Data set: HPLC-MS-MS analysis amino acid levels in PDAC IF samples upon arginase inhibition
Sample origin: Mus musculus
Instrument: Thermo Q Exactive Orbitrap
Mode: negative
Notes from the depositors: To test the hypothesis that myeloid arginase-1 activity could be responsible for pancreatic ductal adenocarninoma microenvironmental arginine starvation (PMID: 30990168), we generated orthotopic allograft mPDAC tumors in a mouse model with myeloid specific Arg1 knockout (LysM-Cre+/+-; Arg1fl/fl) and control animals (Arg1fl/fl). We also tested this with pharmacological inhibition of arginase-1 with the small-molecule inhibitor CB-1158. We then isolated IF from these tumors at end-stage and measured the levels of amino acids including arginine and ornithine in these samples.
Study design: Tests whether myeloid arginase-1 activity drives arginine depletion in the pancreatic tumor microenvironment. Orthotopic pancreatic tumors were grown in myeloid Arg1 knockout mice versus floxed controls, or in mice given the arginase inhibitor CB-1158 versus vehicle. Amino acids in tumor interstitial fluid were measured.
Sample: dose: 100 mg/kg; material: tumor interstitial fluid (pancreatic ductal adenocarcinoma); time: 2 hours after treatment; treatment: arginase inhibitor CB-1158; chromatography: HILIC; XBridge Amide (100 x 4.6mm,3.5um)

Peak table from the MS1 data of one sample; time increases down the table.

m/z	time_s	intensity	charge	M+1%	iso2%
370.0432	548	4.1e4	-	-	-
398.0270	548	4.1e4	-	-	-
384.9961	548	3.8e4	-	-	-
98.9558	548	3.4e4	-	-	-
154.0575	550	3.1e5	-	-	-
194.9371	550	2.0e5	-	-	-
330.8701	550	1.3e5	-	-	-
275.0883	550	1.1e5	-	-	-
428.8472	550	7.5e4	-	-	-
232.8932	550	6.8e4	-	-	-
156.5824	550	6.3e4	-	-	-
126.0561	550	4.6e4	-	-	-
108.9019	550	4.0e4	-	-	-
333.0594	551	3.0e5	1	14	-
284.9784	551	1.5e5	-	-	-
172.9858	551	1.5e5	-	-	-
156.0774	551	1.2e5	-	-	-
157.9119	551	1.2e5	-	-	-
97.9769	551	1.1e5	-	-	-
128.9595	551	1.1e5	-	-	-
314.9799	551	1.0e5	-	-	-
92.9280	551	1.0e5	-	-	-
412.9575	551	7.6e4	-	-	-
118.9308	551	6.7e4	-	-	-
410.9098	551	6.5e4	-	-	-
431.0365	551	5.6e4	-	-	-
212.0331	551	5.6e4	-	-	-
94.9250	551	5.6e4	-	-	-
89.4178	551	5.2e4	-	-	-
354.9251	551	4.9e4	-	-	-
417.0260	551	3.8e4	-	-	-
321.1311	551	2.3e4	-	-	-
134.9435	553	5.0e5	-	-	-
328.9006	553	2.3e5	-	-	-
156.9206	553	2.0e5	-	-	-
356.9408	553	1.4e5	-	-	-
426.8779	553	1.3e5	-	-	-
452.9019	553	1.1e5	-	-	-
143.9706	553	9.6e4	-	-	-
230.9234	553	8.2e4	-	-	-
381.2417	553	4.8e4	-	-	-
235.0816	553	4.7e4	-	-	-
330.8794	553	3.3e4	-	-	-
338.9295	554	5.7e5	1	8	25
157.1974	554	3.9e5	-	-	-
310.9345	554	2.9e5	-	-	-
156.7833	554	2.6e5	-	-	-
436.9067	554	2.6e5	-	-	-
408.9116	554	2.5e5	-	-	-
172.0018	554	2.1e5	-	-	-
454.9180	554	1.1e5	-	-	-
88.9365	554	1.1e5	-	-	-
330.8981	554	9.8e4	-	-	-
428.8751	554	7.2e4	-	-	-
159.9651	554	7.1e4	-	-	-
156.0816	554	6.6e4	-	-	-
162.9572	554	6.5e4	-	-	-
242.9501	554	6.4e4	-	-	-
157.9082	554	5.9e4	-	-	-
139.9756	554	5.8e4	-	-	-
307.1146	554	5.0e4	-	-	-
190.0243	554	3.2e4	-	-	-
240.9521	556	4.4e5	-	-	-
186.0174	556	2.5e5	-	-	-
382.9559	556	1.4e5	-	-	-
228.0643	556	1.2e5	-	-	-
97.9768	556	1.1e5	-	-	-
438.9051	556	9.3e4	-	-	-
89.0546	556	8.0e4	-	-	-
264.1087	556	5.9e4	-	-	-
139.0512	556	3.7e4	-	-	-
420.9327	557	3.5e5	-	-	-
294.9605	557	2.8e5	-	-	-
392.9374	557	2.3e5	-	-	-
410.9039	557	1.1e5	-	-	-
490.9144	557	6.8e4	-	-	-
202.9388	557	5.2e4	-	-	-
180.0876	557	4.9e4	-	-	-
322.9555	558	7.2e5	-	-	-
224.9782	558	5.9e5	-	-	-
141.0607	558	4.9e5	-	-	-
312.9262	558	2.3e5	-	-	-
256.2363	558	1.8e5	-	-	-
366.9818	558	1.6e5	-	-	-
245.0762	558	1.0e5	-	-	-
324.9537	558	8.8e4	-	-	-
314.9238	558	7.8e4	-	-	-
396.9836	558	5.5e4	-	-	-
404.9588	560	4.9e5	-	-	-
141.3652	560	3.7e5	-	-	-
140.6678	560	3.2e5	-	-	-
376.9639	560	2.7e5	-	-	-
140.9001	560	2.0e5	-	-	-
214.9496	560	1.0e5	-	-	-
474.9409	560	9.3e4	-	-	-
156.0278	561	2.9e5	-	-	-
351.0076	561	2.8e5	-	-	-
82.0033	561	2.5e5	-	-	-
278.9864	561	2.4e5	-	-	-
269.0042	561	1.9e5	-	-	-
458.9671	561	1.7e5	-	-	-
225.0615	561	1.6e5	-	-	-
394.9299	561	1.2e5	-	-	-
448.9849	561	1.1e5	-	-	-
236.0650	561	1.0e5	-	-	-
215.0328	561	8.6e4	-	-	-
145.0510	561	8.1e4	-	-	-
396.9274	561	5.8e4	-	-	-
141.0065	563	5.9e5	-	-	-
486.9615	563	3.1e5	-	-	-
378.9557	563	3.1e5	-	-	-
296.9525	563	2.9e5	-	-	-
360.9898	563	2.6e5	-	-	-
433.0111	563	1.9e5	-	-	-
476.9330	563	1.3e5	-	-	-
80.2512	563	8.1e4	-	-	-
471.9917	563	6.8e4	-	-	-
92.0255	563	4.9e4	-	-	-
89.0285	564	2.4e5	-	-	-
198.0749	564	2.1e5	-	-	-
298.9498	564	7.5e4	-	-	-
140.8404	566	4.9e5	-	-	-
157.0114	566	2.2e5	-	-	-
112.9857	566	2.0e5	-	-	-
462.9561	566	7.1e4	-	-	-
141.0351	567	7.5e5	-	-	-
470.9878	567	6.5e5	-	-	-
141.0275	567	5.9e5	-	-	-
196.0589	567	9.9e4	-	-	-
127.0402	567	9.2e4	-	-	-
276.9916	567	8.8e4	-	-	-
128.0046	568	5.1e5	-	-	-
140.9999	568	3.8e5	-	-	-
460.9589	568	2.2e5	-	-	-
212.0904	568	1.9e5	-	-	-
118.0544	568	6.9e4	-	-	-
335.0338	570	5.3e5	-	-	-
141.7971	570	3.1e5	-	-	-
380.9530	570	1.2e5	-	-	-
185.0431	570	1.1e5	-	-	-
97.0263	570	1.0e5	-	-	-
252.0464	570	9.9e4	-	-	-
118.0300	570	8.4e4	-	-	-
141.7989	571	6.1e5	-	-	-
140.2404	571	5.9e5	-	-	-
198.9754	571	3.8e5	-	-	-
82.0033	571	3.3e5	-	-	-
292.0107	571	2.5e5	-	-	-
89.0278	571	1.8e5	-	-	-
224.5766	571	1.1e5	-	-	-
305.0825	571	8.4e4	-	-	-
282.2520	571	6.8e4	-	-	-
172.0311	573	3.0e5	-	-	-
472.0372	573	9.5e4	-	-	-
219.1077	573	8.6e4	-	-	-
280.9785	574	7.5e5	-	-	-
223.0085	574	5.8e5	-	-	-
170.0436	574	4.5e5	-	-	-
456.0171	574	1.7e5	-	-	-
223.1388	574	8.9e4	-	-	-
304.9632	574	8.9e4	-	-	-
223.0313	575	6.1e5	-	-	-
305.0413	575	5.5e5	-	-	-
140.2386	575	4.2e5	-	-	-
305.0375	575	4.2e5	-	-	-
141.3650	575	3.4e5	-	-	-
417.0372	575	3.4e5	-	-	-
144.0245	575	2.1e5	-	-	-
76.2576	575	2.0e5	-	-	-
222.9314	575	1.9e5	-	-	-
129.0058	575	1.7e5	-	-	-
200.9727	575	1.6e5	-	-	-
305.1693	575	1.6e5	-	-	-
390.0343	575	1.5e5	-	-	-
96.7584	575	1.1e5	-	-	-
222.9821	575	9.9e4	-	-	-
387.2310	575	8.3e4	-	-	-
386.8240	575	8.1e4	-	-	-
336.0368	575	7.0e4	-	-	-
471.0342	577	6.3e5	-	-	-
195.0511	577	8.9e4	-	-	-
305.2132	577	7.2e4	-	-	-
141.0301	578	4.0e5	-	-	-
223.3693	578	1.3e5	-	-	-
305.1645	578	1.2e5	-	-	-
222.6692	578	1.2e5	-	-	-
305.5818	578	1.0e5	-	-	-
88.9950	578	4.0e4	-	-	-
364.9789	580	1.9e5	-	-	-
127.0063	580	1.2e5	-	-	-
463.0121	580	1.1e5	-	-	-
254.0340	580	9.2e4	-	-	-
117.2596	580	5.2e4	-	-	-
124.0016	581	5.8e5	-	-	-
362.9819	581	5.7e5	-	-	-
82.0034	581	3.8e5	-	-	-
127.9964	581	3.4e5	-	-	-
282.9756	581	2.3e5	-	-	-
259.0225	581	1.4e5	-	-	-
293.0118	581	7.7e4	-	-	-
